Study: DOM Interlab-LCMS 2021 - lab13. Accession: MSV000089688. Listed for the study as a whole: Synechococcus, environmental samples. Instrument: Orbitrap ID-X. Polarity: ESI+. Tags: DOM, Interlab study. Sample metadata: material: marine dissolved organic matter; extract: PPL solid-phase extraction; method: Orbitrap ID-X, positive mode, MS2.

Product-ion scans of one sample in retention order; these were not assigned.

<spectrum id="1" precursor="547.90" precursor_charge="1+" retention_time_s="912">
<mz_array>547.90 173.54 313.55 299.52 199.37 256.31 347.80 547.98 214.87 221.63 173.53 359.67 399.14 87.74 148.72 102.34 90.56 91.06</mz_array>
<intensity_array>100.0 29.2 11.9 9.5 6.6 6.3 5.8 5.5 5.4 4.9 4.9 4.7 4.7 4.7 4.6 4.6 4.5 4.5</intensity_array>
</spectrum>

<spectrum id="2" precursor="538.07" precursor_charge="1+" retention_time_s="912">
<mz_array>282.56 299.60 281.57 538.07 283.56 300.61 173.55 173.54 520.04</mz_array>
<intensity_array>100.0 43.0 40.2 32.1 22.1 10.1 2.4 1.3 1.1</intensity_array>
</spectrum>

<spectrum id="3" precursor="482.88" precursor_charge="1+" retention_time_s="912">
<mz_array>283.46 89.15 133.22 284.46 177.29 239.39 482.88 465.84 173.54 173.55 130.22 134.22 195.32 90.15 466.84 151.25 273.05 357.50 71.16 183.36 312.12</mz_array>
<intensity_array>100.0 67.3 47.6 14.6 13.3 4.9 4.8 4.8 4.6 4.5 3.4 3.2 3.1 2.4 2.1 1.7 1.5 1.5 1.3 1.2 1.0</intensity_array>
</spectrum>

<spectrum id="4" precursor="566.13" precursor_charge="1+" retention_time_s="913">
<mz_array>310.62 282.56 566.13 281.57 309.63 299.60 327.66 311.62 283.56 300.61 328.67 173.54 548.10</mz_array>
<intensity_array>100.0 97.7 72.9 36.3 32.1 32.1 31.7 23.7 20.4 8.2 7.9 3.2 2.3</intensity_array>
</spectrum>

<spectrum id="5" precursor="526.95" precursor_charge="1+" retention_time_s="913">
<mz_array>327.53 89.15 133.22 328.53 177.29 526.95 173.54 283.46 239.39 134.22 510.91 509.91 90.15 130.22 221.36 131.20 146.85 87.13 71.16 189.84 217.16 178.29</mz_array>
<intensity_array>100.0 86.6 83.3 21.3 19.9 17.5 5.7 5.1 5.0 4.9 4.3 4.1 3.8 3.2 2.9 2.5 2.1 2.1 1.9 1.6 1.5 1.5</intensity_array>
</spectrum>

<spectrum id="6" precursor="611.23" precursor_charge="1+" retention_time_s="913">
<mz_array>567.13 311.62 173.54 283.56 282.56 310.62 568.14 328.67 310.64 327.66 282.58 309.63 300.61 281.57 299.60 566.13 532.93 133.24 89.15 86.75 152.60 453.08</mz_array>
<intensity_array>100.0 40.2 40.0 33.5 33.5 27.4 26.1 18.2 15.3 15.1 14.6 14.6 12.7 11.3 10.8 6.2 5.4 4.9 4.9 4.8 4.7 4.7</intensity_array>
</spectrum>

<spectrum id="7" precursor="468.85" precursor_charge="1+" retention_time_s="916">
<mz_array>283.46 89.15 133.22 177.29 284.46 239.39 451.81 173.55 130.22 468.85 173.54 195.32 468.89 134.22 452.82 85.19 448.21 306.56 96.93 151.25 80.93 448.25</mz_array>
<intensity_array>100.0 67.4 50.2 16.6 12.4 10.6 8.9 8.7 6.5 5.7 3.6 3.2 3.0 2.6 2.4 2.3 2.0 1.9 1.8 1.8 1.8 1.8</intensity_array>
</spectrum>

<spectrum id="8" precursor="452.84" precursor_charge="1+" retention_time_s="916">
<mz_array>239.39 89.15 133.22 177.29 240.39 173.54 195.32 435.80 151.25 371.53 134.22 197.39 435.77 173.55 107.18 90.15 155.22 105.14 328.96 163.29 244.88 385.01</mz_array>
<intensity_array>100.0 49.3 42.7 7.7 7.5 6.3 4.7 4.5 4.1 3.1 2.5 2.4 2.3 1.9 1.9 1.8 1.6 1.6 1.5 1.5 1.5 1.3</intensity_array>
</spectrum>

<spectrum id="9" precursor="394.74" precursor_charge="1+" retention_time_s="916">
<mz_array>195.32 89.15 133.22 196.32 151.25 377.70 107.18 177.29 173.54 183.36 146.85 71.16 146.86 130.22 391.57 328.43 77.14 105.20 185.92 65.31 98.97 152.04</mz_array>
<intensity_array>100.0 57.5 30.1 7.8 7.4 5.6 3.8 3.5 3.2 3.1 2.7 2.4 2.0 1.6 1.6 1.5 1.5 1.4 1.4 1.4 1.3 1.3</intensity_array>
</spectrum>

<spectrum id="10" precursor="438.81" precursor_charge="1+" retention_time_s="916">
<mz_array>239.39 89.15 133.22 357.50 240.39 177.29 151.25 421.77 173.55 130.22 195.32 398.57 90.15 71.16 173.54 134.22 183.36</mz_array>
<intensity_array>100.0 46.6 40.6 9.2 8.9 7.7 5.5 5.3 5.3 5.2 3.9 3.3 2.2 2.2 2.0 1.7 1.2</intensity_array>
</spectrum>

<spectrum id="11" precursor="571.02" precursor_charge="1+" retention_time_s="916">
<mz_array>89.15 133.22 371.60 177.29 173.54 571.02 372.60 327.53 221.36 283.46 553.98 130.22 134.22 87.13 131.20 239.39 184.03 90.99 288.07 83.97 323.31 327.97</mz_array>
<intensity_array>100.0 95.5 92.0 25.0 23.4 21.6 17.0 7.2 6.8 5.0 4.7 4.5 3.8 3.5 3.3 3.2 3.0 2.6 2.5 2.4 2.3 2.3</intensity_array>
</spectrum>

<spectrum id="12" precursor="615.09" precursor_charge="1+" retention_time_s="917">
<mz_array>415.67 89.15 133.22 615.09 177.29 416.67 87.13 90.15 327.53 371.60 134.22 221.36 598.05 173.54 146.85 146.85 408.44 355.56 178.29 309.50 133.84 225.90</mz_array>
<intensity_array>100.0 97.7 96.8 53.5 37.8 23.6 7.3 6.2 5.9 5.9 5.9 5.5 5.3 5.1 4.6 4.2 3.8 3.8 3.7 3.6 3.4 3.4</intensity_array>
</spectrum>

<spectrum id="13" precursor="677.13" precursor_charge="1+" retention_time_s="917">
<mz_array>233.38 173.54 234.39 173.55 283.54 308.41 234.57 220.53 134.08 202.97 131.04 530.51 265.27 185.04 518.45 95.79 91.61</mz_array>
<intensity_array>100.0 29.1 17.1 9.6 9.0 3.9 3.9 3.6 3.5 3.4 3.4 3.4 3.3 3.3 3.3 3.2 2.9</intensity_array>
</spectrum>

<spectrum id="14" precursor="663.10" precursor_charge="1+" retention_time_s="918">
<mz_array>495.76 607.99 233.38 551.88 439.64 173.54 383.52 234.39 173.55 146.85 554.36 270.16 607.48 109.66 173.55 636.21 217.06 167.79 88.45 108.43 104.07 633.73</mz_array>
<intensity_array>100.0 63.4 63.0 56.2 43.0 12.4 10.2 10.0 5.7 5.1 4.3 3.9 3.8 3.8 3.8 3.8 3.7 3.7 3.7 3.6 3.6 3.6</intensity_array>
</spectrum>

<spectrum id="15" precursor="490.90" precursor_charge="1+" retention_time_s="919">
<mz_array>243.40 173.54 244.40 273.44 115.36 213.40 70.93 92.14 402.43 277.50 75.68 121.22 148.13 296.65 193.31 186.78 68.79 244.13 156.18 99.21</mz_array>
<intensity_array>100.0 25.2 22.4 16.2 5.5 5.5 5.3 5.3 5.1 5.0 4.9 4.7 4.6 4.5 4.5 4.4 4.4 4.4 4.3 4.3</intensity_array>
</spectrum>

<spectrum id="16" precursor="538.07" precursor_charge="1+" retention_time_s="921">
<mz_array>283.56 282.56 282.58 299.60 300.61 281.57 173.54 284.57 173.55 301.61 521.05 133.22 300.14 258.43 87.24 197.35 467.32 160.29 115.77 92.01</mz_array>
<intensity_array>100.0 86.1 36.4 33.8 32.9 30.6 11.3 10.8 9.1 4.5 2.7 2.6 2.3 2.2 2.2 2.1 2.1 2.0 1.9 1.8</intensity_array>
</spectrum>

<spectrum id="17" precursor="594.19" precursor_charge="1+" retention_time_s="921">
<mz_array>311.62 310.62 328.67 310.64 309.63 327.66 173.54 312.63 173.55 329.67 331.90 180.90 402.01 331.92 187.84 270.34 185.37 81.07</mz_array>
<intensity_array>100.0 83.3 36.9 36.3 28.6 28.5 20.6 9.9 7.2 4.3 4.0 3.7 3.5 3.3 3.3 3.2 3.0 3.0</intensity_array>
</spectrum>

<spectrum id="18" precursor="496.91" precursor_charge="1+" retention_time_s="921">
<mz_array>283.46 89.15 133.22 284.46 177.29 134.22 195.32 481.85 173.54 327.53 146.85 285.46 90.15 130.22 207.30 480.88 155.30 191.61 463.83 442.88 430.39 245.66</mz_array>
<intensity_array>100.0 86.1 59.5 53.7 15.3 14.2 13.2 12.1 11.5 10.1 8.9 8.6 7.9 7.3 7.2 7.2 7.1 6.5 6.5 6.1 6.1 6.1</intensity_array>
</spectrum>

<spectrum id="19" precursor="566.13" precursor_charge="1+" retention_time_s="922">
<mz_array>283.56 311.62 312.63 282.56 284.57 310.62 300.61 282.58 328.67 310.64 301.61 299.60 329.67 281.57 311.64 283.58 309.63 327.66 173.54 538.07 550.11 285.71</mz_array>
<intensity_array>100.0 97.5 69.3 55.4 50.2 42.5 34.1 32.4 29.1 26.0 20.8 19.3 17.5 17.0 16.8 15.1 14.5 9.9 9.3 6.3 4.3 2.4</intensity_array>
</spectrum>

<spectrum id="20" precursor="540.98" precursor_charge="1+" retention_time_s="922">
<mz_array>327.53 89.15 133.22 328.53 177.29 540.98 327.55 239.38 541.08 134.22 523.94 221.36 173.54 283.46 130.21 90.15 146.86 524.94 146.84 80.33 525.46 146.85</mz_array>
<intensity_array>100.0 79.6 74.9 20.3 19.3 9.5 4.8 4.4 4.2 4.0 4.0 3.8 3.7 3.7 3.2 3.2 3.1 3.0 3.0 3.0 3.0 2.9</intensity_array>
</spectrum>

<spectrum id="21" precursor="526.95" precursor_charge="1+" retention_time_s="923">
<mz_array>327.53 133.22 89.15 328.53 177.29 526.95 173.54 130.22 283.46 509.91 134.22 221.36 239.39 510.91 87.13 178.29 434.02 107.81 135.13 427.78 137.90 357.82</mz_array>
<intensity_array>100.0 65.8 64.3 24.2 18.0 14.6 12.6 8.1 6.9 6.1 4.6 3.8 3.7 3.6 3.4 2.0 1.7 1.7 1.6 1.5 1.5 1.5</intensity_array>
</spectrum>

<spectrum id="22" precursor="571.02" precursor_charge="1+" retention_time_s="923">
<mz_array>371.60 89.15 133.22 177.29 571.02 372.60 173.54 221.36 553.98 327.53 134.22 90.15 173.55 283.46 570.98 87.13 132.08 178.29 235.04 155.45 127.39 291.68</mz_array>
<intensity_array>100.0 80.2 74.4 25.2 24.9 22.8 9.8 6.0 5.6 4.9 4.5 4.4 3.7 3.6 3.2 3.1 2.5 2.4 2.3 2.3 2.2 2.1</intensity_array>
</spectrum>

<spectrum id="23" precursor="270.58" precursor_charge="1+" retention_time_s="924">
<mz_array>270.58 230.48 158.35 173.54 58.12 270.55 57.13 253.37 179.42 225.35 71.16 110.66 61.70 70.25 137.29 65.34 107.01 112.95</mz_array>
<intensity_array>100.0 11.5 10.9 6.1 4.1 3.1 2.8 2.5 1.8 1.7 1.6 1.6 1.6 1.5 1.5 1.5 1.5 1.4</intensity_array>
</spectrum>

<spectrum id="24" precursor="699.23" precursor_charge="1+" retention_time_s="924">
<mz_array>311.61 312.61 105.11 173.54 425.75 699.24 118.43 192.15 89.48 381.49 112.57 110.59 130.68 134.15 295.99 161.13 149.85</mz_array>
<intensity_array>100.0 24.0 22.1 22.1 8.7 6.7 6.0 5.7 5.7 5.5 5.5 5.3 5.2 5.1 4.9 4.7 4.5</intensity_array>
</spectrum>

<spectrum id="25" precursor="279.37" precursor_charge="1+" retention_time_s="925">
<mz_array>279.37 219.27 201.25 279.49 173.54 144.08 70.99 76.08 169.10 102.14</mz_array>
<intensity_array>100.0 38.4 19.9 2.7 1.3 0.9 0.8 0.7 0.7 0.7</intensity_array>
</spectrum>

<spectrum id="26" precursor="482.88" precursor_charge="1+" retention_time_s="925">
<mz_array>283.46 89.15 133.22 284.46 177.29 465.84 482.88 130.22 239.39 173.55 195.32 173.54 466.84 134.22 90.15 87.13 351.95 70.23</mz_array>
<intensity_array>100.0 52.5 44.3 14.3 13.8 6.7 6.4 6.1 4.7 4.2 3.4 2.9 2.3 2.0 1.8 1.4 1.1 1.0</intensity_array>
</spectrum>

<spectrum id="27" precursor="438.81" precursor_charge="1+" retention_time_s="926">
<mz_array>239.39 89.15 133.22 357.50 240.39 177.29 173.54 421.77 151.25 195.32 134.22 130.22 71.16 85.19 183.36 422.77 90.15 87.13 438.81</mz_array>
<intensity_array>100.0 62.1 48.6 12.0 8.9 7.3 6.9 5.8 5.8 4.7 2.5 2.5 2.0 1.7 1.6 1.6 1.5 1.2 1.1</intensity_array>
</spectrum>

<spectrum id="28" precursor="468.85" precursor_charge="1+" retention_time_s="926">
<mz_array>283.46 89.15 133.22 177.29 284.46 239.39 468.85 451.81 452.82 195.32 90.15 130.21 134.22 173.54 468.89 146.85 443.09 146.84 366.73 430.12 115.88 372.34</mz_array>
<intensity_array>100.0 61.3 47.3 17.8 15.8 10.9 9.2 8.1 4.9 4.3 3.0 2.9 2.8 2.5 2.2 2.0 2.0 2.0 1.8 1.8 1.8 1.8</intensity_array>
</spectrum>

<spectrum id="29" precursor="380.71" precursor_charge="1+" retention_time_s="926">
<mz_array>195.32 89.15 133.22 363.67 196.32 151.25 173.54 130.21 177.29 120.14 140.25 322.64 72.16 207.92 162.99 71.60 88.08</mz_array>
<intensity_array>100.0 53.6 24.8 11.2 9.9 9.8 8.2 7.1 5.5 4.3 4.2 4.2 4.0 3.5 3.5 3.4 3.1</intensity_array>
</spectrum>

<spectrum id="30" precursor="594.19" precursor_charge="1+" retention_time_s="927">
<mz_array>311.62 310.62 310.64 328.67 327.66 309.63 173.54 312.63 173.54 586.77 374.73 90.48 300.21 78.14 389.47 507.14 205.13 166.09 324.35 195.38 133.05 88.55</mz_array>
<intensity_array>100.0 78.1 30.4 27.6 25.7 22.1 21.7 8.9 6.1 3.4 3.1 3.0 2.8 2.8 2.7 2.6 2.6 2.5 2.5 2.5 2.5 2.4</intensity_array>
</spectrum>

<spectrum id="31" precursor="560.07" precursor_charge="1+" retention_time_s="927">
<mz_array>560.07 173.54 173.55 89.15 560.03 519.78 82.88 255.48 313.33 533.89 197.82 222.81 188.28 400.11 75.50 97.53</mz_array>
<intensity_array>100.0 21.1 4.0 3.6 3.3 3.1 2.9 2.9 2.8 2.7 2.7 2.6 2.6 2.6 2.5 2.3</intensity_array>
</spectrum>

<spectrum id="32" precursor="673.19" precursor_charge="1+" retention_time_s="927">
<mz_array>173.54 133.22 89.15 459.74 673.19 177.29 460.74 221.36 304.51 673.04 105.69 214.52 518.65 267.02 124.29 136.83 158.63 547.51 111.63 79.77 245.57 98.11</mz_array>
<intensity_array>100.0 45.9 41.9 38.0 18.6 15.5 12.6 7.9 6.6 6.2 6.1 5.7 5.5 5.4 5.4 5.4 5.4 5.2 5.2 5.1 5.1 5.1</intensity_array>
</spectrum>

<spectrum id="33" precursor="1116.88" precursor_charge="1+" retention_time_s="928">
<mz_array>569.95 570.95 173.55 173.53 457.71 458.71 619.90 173.56 229.60 333.54 611.02 336.44 332.37 393.87 158.43 173.52 148.55 146.64 161.23 154.75 121.39 149.72</mz_array>
<intensity_array>100.0 92.8 15.9 10.5 10.5 6.4 4.3 4.0 4.0 3.7 3.6 3.6 3.5 3.2 3.2 3.0 2.9 2.8 2.7 2.7 2.7 2.6</intensity_array>
</spectrum>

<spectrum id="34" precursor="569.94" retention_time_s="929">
<mz_array>371.60 89.15 133.22 173.54 177.29 130.22 569.94 283.46 553.98 327.53 87.13 283.56 195.32 221.36 568.16 239.39 342.12 106.83 131.20 119.84 154.98 265.71</mz_array>
<intensity_array>100.0 71.2 65.5 18.5 17.3 6.6 5.3 4.9 4.8 4.3 3.8 3.2 2.7 2.4 2.4 2.4 2.2 2.1 2.0 1.9 1.9 1.8</intensity_array>
</spectrum>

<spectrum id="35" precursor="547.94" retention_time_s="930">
<mz_array>305.44 193.20 257.43 306.44 173.55 323.47 113.24 346.51 117.21 173.53 133.22 305.46 173.33 151.25 195.32 108.68 332.81 175.31 493.20 482.73 366.06 95.91</mz_array>
<intensity_array>100.0 38.0 32.7 25.2 16.8 9.6 8.6 7.6 7.1 6.7 5.3 5.2 5.2 4.9 4.9 4.6 4.6 4.6 4.3 4.0 3.9 3.6</intensity_array>
</spectrum>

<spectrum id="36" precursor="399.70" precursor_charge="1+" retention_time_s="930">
<mz_array>399.70 173.54 399.67 173.55 399.74 125.86 206.30 169.26 63.16 84.16 215.55 63.62 225.50 71.22 126.94</mz_array>
<intensity_array>100.0 16.8 12.4 10.8 9.7 6.9 6.3 5.5 5.2 5.1 4.8 4.8 4.7 4.6 4.5</intensity_array>
</spectrum>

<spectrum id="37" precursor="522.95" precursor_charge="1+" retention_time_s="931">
<mz_array>311.60 523.12 312.61 173.54 506.92 219.62 321.52 253.26 99.62 163.43 175.20 110.12 154.48 72.78 137.11 124.63 75.17 79.10</mz_array>
<intensity_array>100.0 32.2 23.7 23.7 3.7 3.6 3.5 3.4 3.3 3.2 3.2 3.1 3.1 3.0 3.0 2.9 2.8 2.5</intensity_array>
</spectrum>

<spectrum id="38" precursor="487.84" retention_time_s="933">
<mz_array>487.84 173.54 241.42 146.85 237.09 136.19 89.15 251.71 102.58 366.52 220.91 88.40 83.03 99.43 128.12 122.19 193.95</mz_array>
<intensity_array>100.0 16.2 11.1 10.2 6.7 5.8 5.5 5.4 5.3 5.2 5.2 5.1 5.0 5.0 4.9 4.8 4.7</intensity_array>
</spectrum>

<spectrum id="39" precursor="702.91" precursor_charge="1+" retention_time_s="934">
<mz_array>355.42 299.36 359.38 371.47 285.29 223.28 429.51 114.19 356.42 225.27 360.39 445.56 372.47 430.52 167.22 300.36 91.15 297.38 190.26 382.42 446.56 373.45</mz_array>
<intensity_array>100.0 56.6 55.7 47.0 39.2 36.8 36.6 34.3 33.8 21.7 18.2 17.6 16.6 16.4 12.8 12.8 11.6 11.4 10.8 10.8 8.8 7.3</intensity_array>
</spectrum>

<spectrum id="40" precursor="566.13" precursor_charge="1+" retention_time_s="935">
<mz_array>282.56 310.62 566.13 299.60 327.66 281.57 309.63 311.62 283.56 328.67 300.61 548.10 173.55 173.54 549.10</mz_array>
<intensity_array>100.0 94.1 79.2 43.4 39.4 38.5 36.3 22.3 18.3 10.7 9.8 1.9 1.3 1.2 1.2</intensity_array>
</spectrum>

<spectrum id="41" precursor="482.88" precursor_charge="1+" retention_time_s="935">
<mz_array>283.46 89.15 133.22 177.29 284.46 239.39 465.84 482.88 90.15 195.32 130.22 134.22 178.29 466.85 441.74 151.25 71.16 183.36 173.54 146.85 87.13 442.74</mz_array>
<intensity_array>100.0 66.4 56.8 18.8 13.6 5.4 5.3 5.3 3.9 3.9 3.2 2.8 2.5 2.2 2.0 1.9 1.7 1.7 1.4 1.3 1.3 1.0</intensity_array>
</spectrum>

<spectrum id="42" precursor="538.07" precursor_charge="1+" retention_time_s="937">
<mz_array>282.56 281.57 299.60 538.07 283.56 300.61 254.50 310.62 173.54</mz_array>
<intensity_array>100.0 32.2 31.3 29.4 22.9 7.7 2.3 2.0 1.2</intensity_array>
</spectrum>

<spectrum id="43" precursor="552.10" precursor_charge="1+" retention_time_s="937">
<mz_array>295.60 282.56 296.59 313.63 552.10 552.18 173.54 296.61 283.56 297.59 314.64 488.95 173.53 120.93 411.91 531.22 97.78 481.85 258.32 109.49 107.60 129.27</mz_array>
<intensity_array>100.0 67.7 61.8 50.8 42.8 23.2 19.9 17.9 15.3 14.8 13.4 5.2 5.1 4.8 4.7 4.5 4.5 4.3 4.3 4.0 4.0 3.8</intensity_array>
</spectrum>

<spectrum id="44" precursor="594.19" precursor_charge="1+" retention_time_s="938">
<mz_array>311.62 310.62 309.63 328.67 327.66 310.64 312.63 329.67 146.85 173.55 558.63 213.95 146.84 83.72 318.51 383.40 327.00 306.21 396.07 114.83 83.83 93.31</mz_array>
<intensity_array>100.0 82.1 31.4 31.0 29.8 27.1 8.8 4.5 4.1 2.6 2.1 2.1 2.1 2.1 2.0 2.0 2.0 1.9 1.9 1.8 1.7 1.6</intensity_array>
</spectrum>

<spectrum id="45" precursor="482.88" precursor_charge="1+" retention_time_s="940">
<mz_array>283.46 89.15 133.22 177.29 284.46 173.54 130.22 465.84 134.22 482.88 195.32 90.15 239.39 441.74 87.13 357.50 183.36 178.29 151.25 141.94 466.85 322.32</mz_array>
<intensity_array>100.0 75.6 60.6 19.0 12.4 11.5 9.4 6.2 5.2 5.2 4.9 4.8 4.5 2.7 2.4 2.3 1.9 1.6 1.6 1.5 1.4 1.4</intensity_array>
</spectrum>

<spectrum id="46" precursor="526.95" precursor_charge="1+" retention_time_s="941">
<mz_array>327.53 133.22 89.15 328.53 177.29 526.95 173.54 134.22 283.46 221.36 90.15 510.91 239.39 509.91 173.53 87.13 178.29 284.46 71.16 446.79 123.92 115.95</mz_array>
<intensity_array>100.0 78.5 73.8 23.0 18.9 12.0 10.1 6.3 5.2 4.9 4.2 3.8 3.6 3.1 3.0 2.8 2.7 2.2 2.0 1.7 1.6 1.5</intensity_array>
</spectrum>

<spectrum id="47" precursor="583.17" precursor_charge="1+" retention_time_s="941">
<mz_array>282.56 538.07 299.60 281.57 539.07 283.56 300.61 173.54 365.34 525.02 451.74 329.73 230.74 181.02 266.50 133.89 168.27 93.19 79.38</mz_array>
<intensity_array>100.0 62.2 47.6 40.3 33.9 19.2 10.0 6.7 1.9 1.7 1.6 1.6 1.6 1.6 1.6 1.4 1.4 1.4 1.4</intensity_array>
</spectrum>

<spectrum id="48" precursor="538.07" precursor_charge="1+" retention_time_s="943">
<mz_array>282.56 538.07 299.60 281.57 283.56 300.61 310.62 254.50</mz_array>
<intensity_array>100.0 36.4 35.0 33.5 20.5 8.1 1.3 1.2</intensity_array>
</spectrum>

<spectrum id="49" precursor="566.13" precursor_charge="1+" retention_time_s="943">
<mz_array>282.56 310.62 566.13 281.57 309.63 299.60 327.66 311.62 283.56 328.67 300.61 173.54 548.10</mz_array>
<intensity_array>100.0 92.6 50.9 29.5 29.2 28.9 28.5 22.5 20.3 7.0 6.7 1.9 1.4</intensity_array>
</spectrum>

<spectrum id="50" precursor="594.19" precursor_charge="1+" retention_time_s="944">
<mz_array>310.62 594.19 309.63 327.66 311.62 328.67 173.54 282.56</mz_array>
<intensity_array>100.0 45.4 37.2 35.9 22.7 8.3 4.7 1.3</intensity_array>
</spectrum>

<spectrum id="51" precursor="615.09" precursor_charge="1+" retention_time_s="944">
<mz_array>415.67 89.15 133.22 615.09 177.29 173.55 416.67 173.54 130.22 87.13 415.63 371.60 90.15 598.05 134.22 221.36 100.19 332.20 154.35</mz_array>
<intensity_array>100.0 82.9 82.7 39.8 25.8 21.6 20.3 9.5 8.8 6.5 6.0 5.4 5.0 4.6 4.4 3.5 3.4 3.1 2.9</intensity_array>
</spectrum>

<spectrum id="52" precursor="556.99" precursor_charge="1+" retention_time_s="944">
<mz_array>89.15 133.22 371.60 177.29 556.99 173.54 372.60 327.53 90.15 134.22 217.14 540.95 283.46 173.55 539.95 142.54 141.98 229.74 187.61 501.95 76.87</mz_array>
<intensity_array>100.0 92.9 78.7 27.6 24.4 17.6 12.9 11.1 9.8 9.4 5.9 5.8 5.8 5.3 5.2 4.9 4.7 4.6 4.5 4.4 4.1</intensity_array>
</spectrum>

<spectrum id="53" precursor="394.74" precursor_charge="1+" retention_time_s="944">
<mz_array>195.32 89.15 133.22 196.32 173.54 177.29 130.22 151.25 107.18 377.70 183.36 378.70 85.19 91.07 165.82 164.61 71.16 199.22 111.46 295.32 255.95 75.49</mz_array>
<intensity_array>100.0 46.4 29.3 10.3 9.2 7.7 5.2 4.1 3.7 3.7 2.7 2.3 1.8 1.6 1.6 1.6 1.5 1.5 1.5 1.5 1.4 1.4</intensity_array>
</spectrum>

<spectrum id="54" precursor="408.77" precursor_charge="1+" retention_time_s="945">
<mz_array>195.32 89.15 133.22 173.54 196.32 173.55 177.29 107.18 151.25 391.73 197.39 368.76 338.26 341.12 99.55 149.46 95.91 64.75 75.50</mz_array>
<intensity_array>100.0 27.6 19.1 12.8 8.0 4.4 3.8 3.3 3.1 3.0 2.4 1.8 1.7 1.6 1.6 1.6 1.4 1.4 1.4</intensity_array>
</spectrum>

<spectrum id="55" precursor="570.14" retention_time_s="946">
<mz_array>371.60 133.22 89.15 539.07 177.29 173.54 283.56 282.56 299.60 300.61 553.98 281.57 540.08 282.58 130.22 283.46 327.53 87.13 239.39 403.04 140.83 286.79</mz_array>
<intensity_array>100.0 66.6 64.2 27.3 23.8 18.6 18.6 18.4 9.6 8.4 8.2 7.5 6.8 6.5 5.9 5.4 4.5 4.4 3.9 2.7 2.5 2.5</intensity_array>
</spectrum>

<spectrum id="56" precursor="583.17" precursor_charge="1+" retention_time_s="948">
<mz_array>282.56 538.07 299.60 281.57 539.07 283.56 300.61 173.55 173.54 538.02</mz_array>
<intensity_array>100.0 67.2 41.7 38.8 38.1 19.5 9.9 2.7 1.4 1.1</intensity_array>
</spectrum>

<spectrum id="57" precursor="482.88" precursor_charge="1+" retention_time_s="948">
<mz_array>283.46 89.15 133.22 177.29 284.46 357.50 482.88 465.84 173.54 226.44 195.32 239.39 283.56 441.74 173.55 227.45 442.74 130.22 482.95 134.22 243.48 204.79</mz_array>
<intensity_array>100.0 64.4 48.6 15.5 13.4 7.1 6.7 5.2 5.2 4.7 4.7 4.1 3.2 2.9 2.9 2.6 2.5 2.5 2.3 2.3 1.8 1.3</intensity_array>
</spectrum>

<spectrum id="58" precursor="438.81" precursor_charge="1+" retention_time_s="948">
<mz_array>239.39 357.50 89.15 133.22 177.29 240.39 398.57 151.25 421.77 195.32 90.15 134.22 130.22 173.54 71.16 356.51 146.85 146.84 422.78</mz_array>
<intensity_array>100.0 87.4 53.6 45.7 7.8 7.0 4.5 4.4 3.8 3.5 2.2 2.1 1.8 1.6 1.5 1.3 1.3 1.1 1.0</intensity_array>
</spectrum>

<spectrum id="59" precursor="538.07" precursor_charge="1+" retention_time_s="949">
<mz_array>282.56 299.60 281.57 538.07 283.56 300.61</mz_array>
<intensity_array>100.0 34.8 33.3 27.3 21.3 8.4</intensity_array>
</spectrum>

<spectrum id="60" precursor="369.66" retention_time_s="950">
<mz_array>369.79 369.66 324.65 369.75 173.54 146.84 146.85 134.86 150.28 110.24 110.97 228.29 65.94 124.68 173.76 107.72 96.75</mz_array>
<intensity_array>100.0 32.4 12.2 10.6 10.0 6.9 6.7 5.2 5.1 5.0 4.8 4.7 4.7 4.6 4.5 4.5 4.2</intensity_array>
</spectrum>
